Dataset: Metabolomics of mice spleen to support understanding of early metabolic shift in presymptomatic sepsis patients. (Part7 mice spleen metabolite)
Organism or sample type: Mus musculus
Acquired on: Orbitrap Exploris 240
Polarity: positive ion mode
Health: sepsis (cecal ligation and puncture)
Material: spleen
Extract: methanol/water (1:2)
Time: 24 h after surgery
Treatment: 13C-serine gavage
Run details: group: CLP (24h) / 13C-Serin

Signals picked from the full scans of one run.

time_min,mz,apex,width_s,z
5.72,478.807,4.0e5,3,-
5.72,530.282,3.1e5,3,-
5.73,72.081,2.2e6,3,-
5.73,778.450,1.9e6,3,-
5.73,778.651,1.5e6,3,-
5.73,778.249,1.4e6,4,-
5.73,225.121,1.3e6,3,-
5.73,778.049,9.2e5,3,1
5.73,104.071,9.2e5,3,-
5.73,778.852,8.7e5,3,-
5.73,406.274,7.9e5,3,2
5.73,972.810,6.4e5,3,-
5.73,565.260,6.1e5,3,-
5.73,972.560,6.0e5,3,2
5.73,430.302,5.3e5,3,-
5.73,562.315,5.2e5,3,2
5.73,648.709,4.5e5,3,3
5.73,213.160,4.4e5,3,-
5.73,515.283,3.9e5,3,-
5.73,648.876,3.5e5,3,-
5.73,300.192,2.9e5,9,-
5.73,783.444,2.9e5,3,1
5.73,973.313,2.8e5,3,-
5.74,286.176,3.0e6,3,-
5.74,599.677,2.8e6,3,3
5.74,268.127,1.5e6,3,-
5.74,229.118,1.4e6,3,-
5.74,768.240,1.0e6,3,-
5.74,768.040,1.0e6,3,-
5.74,960.048,9.6e5,3,-
5.74,654.028,8.4e5,3,3
5.74,768.441,8.4e5,3,-
5.74,959.798,8.3e5,3,2
5.74,373.281,7.8e5,4,1
5.74,783.844,7.8e5,3,-
5.74,317.161,7.1e5,3,-
5.74,783.645,6.3e5,3,-
5.74,784.045,6.3e5,4,-
5.74,228.134,6.0e5,3,-
5.74,630.350,5.5e5,3,3
5.74,959.547,4.4e5,3,1
5.74,421.256,4.3e5,3,-
5.74,768.641,4.1e5,3,-
5.74,352.198,4.0e5,3,-
5.74,784.246,4.0e5,3,-
5.74,486.733,3.4e5,3,2
5.74,212.092,3.3e5,3,-
5.74,767.839,3.1e5,3,-
5.74,450.010,3.0e5,3,-
5.75,596.681,2.2e6,3,3
5.75,384.772,1.4e6,3,2
5.75,606.991,1.2e6,3,-
5.75,65.559,9.6e5,2,-
5.75,443.019,7.8e5,3,-
5.75,614.654,6.7e5,3,3
5.75,810.442,5.2e5,3,-
5.75,456.762,4.2e5,5,2
5.75,485.236,4.2e5,3,-
5.75,652.710,3.7e5,4,3
5.75,602.003,3.5e5,3,-
5.75,648.338,3.5e5,3,-
5.75,910.488,3.1e5,3,2
5.75,416.287,3.0e5,3,-
5.75,300.202,2.8e5,3,-
5.76,800.260,2.8e6,3,-
5.76,799.458,2.2e6,3,1
5.76,788.249,1.1e6,3,-
5.76,582.299,1.1e6,3,1
5.76,788.451,1.1e6,3,-
5.76,788.651,9.5e5,3,-
5.76,804.055,8.8e5,3,-
5.76,666.717,8.3e5,4,3
5.76,804.255,8.1e5,3,-
5.76,666.550,6.3e5,3,3
5.76,788.852,5.6e5,3,-
5.76,495.267,5.4e5,3,-
5.76,361.204,5.3e5,2,-
5.76,456.293,4.9e5,3,-
5.76,788.049,4.6e5,3,1
5.76,494.264,4.6e5,3,2
5.76,803.854,4.4e5,4,-
5.76,810.643,4.2e5,3,-
5.76,311.124,4.2e5,3,-
5.76,804.456,4.1e5,4,-
5.76,802.662,3.9e5,3,-
5.76,802.463,3.8e5,4,-
5.76,425.222,3.7e5,3,2
5.76,810.843,3.7e5,3,-
5.76,455.747,3.4e5,3,-
5.76,333.724,3.0e5,3,-
5.76,804.655,2.9e5,3,-
5.76,233.095,2.9e5,3,-
5.76,803.654,2.8e5,3,-
5.77,281.150,2.6e6,3,1
5.77,162.076,9.4e5,3,-
5.77,283.126,7.6e5,3,-
5.77,275.124,7.3e5,3,-
5.77,359.229,3.4e5,3,-
5.77,301.116,3.4e5,9,-
5.78,595.325,1.9e6,3,2
5.78,412.219,1.2e6,3,1
5.78,360.213,7.5e5,3,-
5.78,567.293,7.2e5,3,2
5.78,401.287,5.6e5,3,-
5.78,446.273,4.7e5,3,-
5.78,571.314,4.4e5,4,2
5.79,473.240,2.6e6,2,-
5.79,242.100,1.8e6,3,-
5.79,282.142,1.6e6,4,1
5.79,373.208,7.4e5,3,-
5.79,290.171,4.7e5,3,-
5.79,482.764,4.7e5,3,2
5.79,352.187,4.3e5,3,-
5.79,269.160,4.0e5,5,-
5.79,202.107,3.8e5,3,-
5.79,487.275,3.5e5,3,-
5.79,90.055,3.1e5,3,-
5.79,275.079,3.0e5,3,-
5.80,259.105,2.7e6,3,1
5.80,404.229,9.1e5,3,1
5.80,333.156,7.9e5,3,-
5.80,643.341,7.8e5,3,1
5.80,379.197,7.2e5,3,-
5.80,460.751,5.7e5,3,2
5.80,373.256,4.7e5,3,-
5.80,337.048,3.3e5,3,-
5.80,555.326,3.0e5,3,-
5.80,593.330,2.9e5,5,-
5.81,136.076,1.6e6,3,-
5.81,218.079,8.1e5,3,-
5.81,464.025,7.9e5,3,-
5.81,927.043,7.6e5,3,2
5.81,137.060,7.5e5,3,-
5.81,636.338,5.5e5,3,3
5.81,104.053,5.1e5,3,-
5.81,331.198,5.0e5,3,-
5.81,388.219,4.7e5,3,-
5.81,420.235,4.3e5,3,-
5.81,544.234,4.2e5,3,-
5.81,528.267,3.5e5,3,-
5.81,625.691,3.3e5,3,3
5.81,665.866,3.0e5,3,2
5.82,404.193,2.3e6,3,1
5.82,400.198,9.8e5,5,1
5.82,288.192,6.5e5,5,1
5.82,414.253,5.6e5,3,2
5.82,460.277,5.3e5,4,-
5.82,696.715,4.5e5,3,3
5.82,705.727,4.5e5,3,-
5.82,666.115,3.6e5,3,-
5.82,206.139,3.3e5,5,-
5.84,143.118,1.5e6,3,-
5.84,297.144,1.4e6,3,-
5.84,782.252,1.1e6,3,-
5.84,782.453,1.1e6,4,-
5.84,782.652,7.8e5,3,-
5.84,211.105,7.6e5,3,-
5.84,782.854,6.5e5,3,-
5.84,919.045,6.3e5,3,2
5.84,460.027,5.7e5,3,-
5.84,468.275,5.1e5,4,2
5.84,398.228,4.7e5,3,-
5.84,631.006,4.4e5,3,-
5.84,782.052,4.2e5,3,-
5.84,758.109,4.0e5,3,3
5.84,171.113,3.8e5,3,-
5.84,568.834,2.9e5,3,-
5.85,247.129,2.0e6,3,1
5.85,802.662,1.1e6,3,-
5.85,802.462,8.9e5,3,-
5.85,245.089,8.8e5,3,-
5.85,308.158,7.5e5,5,-
5.85,802.863,7.4e5,3,-
5.85,861.431,5.8e5,3,1
5.85,300.155,4.2e5,2,-
5.85,616.340,3.8e5,4,-
5.85,886.844,3.4e5,3,3
5.85,413.238,3.1e5,3,-
5.85,527.299,3.0e5,3,-
5.85,173.092,3.0e5,5,-
5.85,345.213,2.8e5,3,-
5.86,185.128,2.3e6,3,-
5.86,425.239,1.3e6,3,-
5.86,204.136,8.6e5,3,-
5.86,241.095,8.2e5,3,-
5.86,303.064,8.0e5,3,-
5.86,459.190,6.9e5,3,-
5.86,595.344,6.8e5,3,2
5.86,104.071,5.4e5,3,-
5.86,320.164,5.2e5,3,-
5.86,803.063,4.1e5,3,-
5.86,853.496,3.9e5,3,-
5.86,344.181,3.6e5,3,-
5.86,510.290,3.5e5,2,-
5.86,217.118,3.5e5,3,-
5.86,802.262,3.0e5,3,1
5.87,642.043,2.4e6,4,3
5.87,274.176,1.3e6,3,-
5.87,401.287,6.8e5,3,-
5.87,655.464,3.5e5,2,-
5.87,235.111,2.9e5,3,-
5.88,255.131,2.0e6,3,1
5.88,435.281,1.0e6,3,-
5.88,290.171,8.4e5,3,-
5.88,585.851,7.7e5,3,2
5.88,502.257,7.2e5,3,2
5.88,215.139,6.2e5,3,-
5.88,457.263,6.1e5,3,-
5.88,300.217,4.3e5,2,-
5.88,532.275,3.6e5,3,-
5.88,187.144,3.0e5,3,-
5.88,481.784,2.9e5,3,-
5.89,306.145,1.6e6,3,1
5.89,384.772,1.3e6,3,2
5.89,381.211,9.3e5,3,-
5.89,304.187,7.5e5,5,-
5.89,451.732,4.9e5,3,-
5.89,438.255,4.0e5,3,-
5.89,300.192,4.0e5,5,-
5.89,312.192,3.5e5,4,-
5.89,256.850,3.5e5,3,-
5.89,556.345,3.3e5,3,-
5.90,424.699,2.3e6,3,2
5.90,547.809,1.6e6,3,2
5.90,544.322,8.9e5,3,2
5.90,333.192,8.3e5,3,1
5.90,730.386,7.2e5,3,3
5.90,393.213,6.1e5,3,-
5.90,365.542,3.0e5,3,-
5.90,669.363,2.9e5,3,2
5.91,281.099,2.0e6,3,-
5.91,792.249,1.8e6,3,-
5.91,792.048,1.6e6,4,1
5.91,792.450,1.4e6,4,-
5.91,594.026,1.3e6,3,3
5.91,660.208,1.1e6,3,3
5.91,320.124,9.8e5,3,1
5.91,792.650,9.5e5,3,-
5.91,791.848,8.9e5,3,1
5.91,660.042,7.2e5,3,3
5.91,318.202,6.5e5,3,-
5.91,734.742,6.3e5,3,3
5.91,253.128,6.0e5,3,-
5.91,550.116,3.1e5,3,-
5.91,269.160,2.9e5,3,-
5.92,373.281,2.6e6,3,1
5.92,276.180,6.0e5,3,-
5.92,330.179,4.5e5,3,-
5.92,794.852,4.2e5,3,-
5.92,795.051,4.1e5,3,-
5.92,665.723,4.0e5,3,3
5.92,326.169,3.8e5,5,-
5.92,662.544,3.2e5,3,3
5.92,416.287,3.1e5,5,-
5.92,376.724,3.1e5,3,2
5.94,304.150,2.1e6,3,-
5.94,466.273,1.3e6,3,2
5.94,345.145,8.4e5,3,-
5.94,113.060,7.0e5,4,-
5.94,85.065,6.5e5,3,-
5.94,795.253,3.1e5,3,-
5.94,159.102,3.1e5,4,-
5.95,461.334,2.4e6,3,-
5.95,253.152,2.0e6,3,-
5.95,261.090,1.8e6,3,-
5.95,476.249,1.5e6,3,2
5.95,313.122,1.5e6,4,1
5.95,213.160,4.7e5,8,-
5.95,246.091,4.2e5,3,-
5.95,588.691,3.4e5,3,-
5.95,393.266,3.3e5,4,2
5.95,185.165,2.8e5,3,-
5.95,614.806,2.8e5,3,-
5.96,199.144,1.4e6,3,-
5.96,365.182,1.1e6,4,2
5.96,310.174,1.1e6,3,-
5.96,442.748,1.0e6,3,2
5.96,518.355,1.0e6,3,-
5.96,580.692,8.2e5,3,3
5.96,357.213,4.4e5,4,-
5.96,623.036,3.5e5,3,3
5.96,328.187,3.1e5,3,-
5.96,344.228,2.9e5,3,-
5.97,462.288,1.3e6,3,2
5.97,361.198,1.3e6,3,-
5.97,334.161,9.9e5,3,-
5.97,325.139,8.5e5,3,-
5.97,837.447,6.6e5,3,-
5.97,692.372,4.3e5,3,3
5.97,369.213,4.0e5,3,-
5.97,246.145,2.8e5,3,-
5.98,401.287,3.1e6,3,1
5.98,689.027,2.0e6,3,3
5.98,678.382,1.8e6,2,3
5.98,74.599,1.4e6,3,-
5.98,74.562,1.4e6,3,-
5.98,504.294,1.3e6,3,-
5.98,654.351,1.1e6,3,2
5.98,283.126,1.0e6,3,-
5.98,463.781,8.7e5,3,2
5.98,333.143,7.2e5,3,-
5.98,463.530,6.8e5,3,2
5.98,926.054,5.6e5,3,2
5.98,433.302,5.5e5,3,-
5.98,688.693,5.5e5,3,-
5.98,197.128,4.7e5,3,-
5.98,696.355,4.4e5,3,3
5.98,556.644,3.3e5,3,-
5.98,330.202,3.3e5,9,-
5.98,665.281,2.9e5,3,-
5.99,225.121,2.5e6,3,-
5.99,255.131,1.5e6,3,-
5.99,332.218,1.1e6,3,-
5.99,483.257,9.0e5,3,-
5.99,670.319,8.1e5,3,2
5.99,120.065,7.8e5,3,-
5.99,658.340,6.4e5,3,-
5.99,71.541,5.8e5,3,-
5.99,447.215,5.4e5,3,-
5.99,436.570,4.1e5,3,-
5.99,626.308,3.8e5,3,2
5.99,659.039,3.6e5,3,-
5.99,608.097,2.7e5,3,-
6.00,435.282,1.6e6,3,-
6.00,362.164,1.5e6,3,2
6.00,507.269,1.4e6,3,2
6.00,215.139,9.5e5,3,-
6.00,256.175,6.5e5,3,-
6.00,415.219,5.3e5,3,-
6.00,458.746,5.3e5,3,2
6.00,133.086,4.2e5,3,-
6.00,405.680,3.7e5,3,-
6.00,723.321,3.5e5,3,-
6.01,229.118,1.4e6,3,-
6.01,269.111,1.3e6,3,-
6.01,646.715,1.3e6,3,3
6.01,201.123,9.8e5,3,-
6.01,269.096,7.2e5,3,-
6.01,595.016,6.9e5,3,3
6.01,274.212,6.4e5,3,-
6.01,685.615,5.4e5,3,-
6.01,359.229,4.8e5,7,-
6.01,371.265,4.5e5,3,-
6.01,347.054,4.4e5,3,-
6.01,509.789,3.7e5,3,-
6.01,685.365,3.4e5,3,2
6.01,485.289,3.0e5,3,-
6.02,219.134,2.3e6,3,-
6.02,302.207,1.8e6,4,1
6.02,708.404,1.6e6,3,1
6.02,576.343,1.3e6,2,-
6.02,521.553,1.2e6,3,-
6.02,521.302,1.0e6,3,2
6.02,334.140,9.5e5,3,-
6.02,304.187,7.9e5,3,-
6.02,576.678,6.3e5,3,-
6.02,365.218,5.9e5,3,-
6.02,450.216,5.4e5,2,-
6.02,324.190,5.0e5,3,-
6.02,877.442,4.9e5,3,-
6.02,702.394,3.6e5,3,3
6.02,712.649,3.2e5,3,-
6.03,345.213,1.2e6,3,-
6.03,293.117,9.3e5,3,-
6.03,744.087,7.7e5,3,3
6.03,581.869,7.5e5,3,-
6.03,221.095,6.7e5,3,-
6.03,373.244,5.1e5,3,-
6.03,391.730,5.0e5,3,-
6.03,251.137,4.6e5,14,-
6.03,584.206,4.5e5,3,-
6.03,367.196,3.4e5,3,-
6.03,654.299,2.9e5,3,-
6.03,187.108,2.8e5,7,-
6.04,654.357,1.4e6,3,1
6.04,296.158,1.4e6,3,-
6.04,104.053,1.3e6,3,-
6.04,310.140,1.2e6,3,-
6.04,661.359,1.0e6,3,-
6.04,677.328,8.2e5,3,-
6.04,488.320,4.6e5,3,-
6.04,452.285,4.6e5,3,-
6.04,398.719,4.1e5,4,2
6.04,502.323,3.8e5,3,-
6.04,670.394,3.2e5,3,-
6.04,368.229,3.1e5,3,-
6.06,257.093,2.7e6,3,-
6.06,596.775,2.3e6,3,2
6.06,410.227,2.3e6,3,2
6.06,292.133,1.8e6,3,-
6.06,499.785,1.4e6,3,2
6.06,218.084,1.3e6,3,-
6.06,681.404,1.3e6,3,-
6.06,641.362,1.0e6,3,1
6.06,189.106,7.0e5,3,-
6.06,282.120,5.1e5,3,-
6.06,652.700,4.6e5,5,3
6.06,541.298,4.2e5,3,-
6.06,172.079,4.1e5,3,-
6.06,436.219,3.1e5,3,-
